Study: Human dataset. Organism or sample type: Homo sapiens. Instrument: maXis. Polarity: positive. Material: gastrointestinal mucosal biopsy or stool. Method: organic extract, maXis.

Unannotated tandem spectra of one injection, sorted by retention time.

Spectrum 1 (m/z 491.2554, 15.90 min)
100.013 12
131.981 13
140.038 17
140.054 13
148.024 15
158.950 13
169.065 13
211.171 12
214.066 16
217.031 10
219.042 14
241.015 17
244.070 18
270.910 11
289.075 12
302.011 10
349.005 16
354.952 12
359.197 11
367.117 10
371.207 11
374.197 17
407.139 12
425.174 12
434.196 14
489.261 13
489.345 12
491.260 100

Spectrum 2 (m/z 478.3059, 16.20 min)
93.092 9
109.095 10
111.113 9
121.093 24
135.112 17
153.122 13
184.060 7
214.034 8
216.005 10
222.112 8
245.217 7
265.244 9
298.909 9
308.274 8
313.266 9
330.656 11
337.258 49
337.851 8
338.262 25
338.670 8
339.272 100
340.273 23
347.168 9
357.086 9
407.088 8
416.020 10
443.760 9
447.285 8

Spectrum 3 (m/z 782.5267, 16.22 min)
95.079 4
107.080 4
120.959 5
121.093 3
137.124 3
146.975 100
147.979 4
164.982 3
184.067 22
207.988 5
239.223 5
467.232 11
478.306 6
526.317 4
527.316 3
573.453 3
577.490 35
578.488 18
579.496 4
599.471 41
600.473 32
601.478 9
723.459 64
724.462 22
725.464 6
726.458 3
780.522 4
782.527 72

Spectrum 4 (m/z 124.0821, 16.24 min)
56.986 7
62.988 7
84.054 4
106.985 5
107.057 6
108.060 5
109.071 6
110.081 6
120.078 5
122.077 10
124.082 100

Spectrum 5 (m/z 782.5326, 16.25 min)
95.082 2
109.095 2
121.096 3
137.128 2
146.976 100
164.984 2
184.065 13
207.988 8
226.942 3
239.226 3
265.242 2
441.214 4
467.232 8
505.327 2
526.308 2
577.492 32
578.497 18
579.499 3
599.474 71
599.568 3
600.476 25
601.480 6
722.442 2
723.460 53
723.602 2
724.463 28
725.466 8
782.531 92

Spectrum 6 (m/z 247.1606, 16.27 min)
107.058 11
124.085 100
125.087 7
148.084 31
149.085 4
165.108 11
166.113 2
189.107 3
206.134 2

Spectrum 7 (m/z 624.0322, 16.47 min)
287.945 1
289.943 1
331.953 2
351.959 1
393.970 3
413.974 2
415.973 2
455.986 3
457.982 1
475.991 3
477.987 5
540.005 12
541.009 2
558.016 5
622.029 100
624.033 3

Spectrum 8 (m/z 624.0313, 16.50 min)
125.991 1
289.943 1
331.954 2
351.959 1
353.953 1
373.964 1
393.970 3
413.975 2
415.974 2
455.987 3
457.982 1
475.992 4
477.988 5
540.004 14
541.006 1
558.015 4
622.029 100
624.032 2

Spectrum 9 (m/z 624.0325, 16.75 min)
289.943 1
291.938 1
331.953 2
351.959 2
373.963 1
393.969 4
413.975 2
415.970 2
455.987 3
457.982 1
475.992 3
477.989 6
540.005 14
541.005 2
558.014 5
622.029 100
624.032 2

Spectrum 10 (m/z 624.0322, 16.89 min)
289.942 1
331.953 2
351.960 1
373.962 1
393.969 3
413.976 2
415.970 2
455.986 3
475.991 3
477.987 5
540.004 13
541.006 2
558.013 4
622.028 100
624.031 3

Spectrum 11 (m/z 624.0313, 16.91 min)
269.934 1
289.941 1
331.952 2
393.968 3
413.976 2
415.971 2
455.985 2
475.992 3
477.987 4
540.004 13
541.007 2
558.015 4
622.029 100
624.032 2
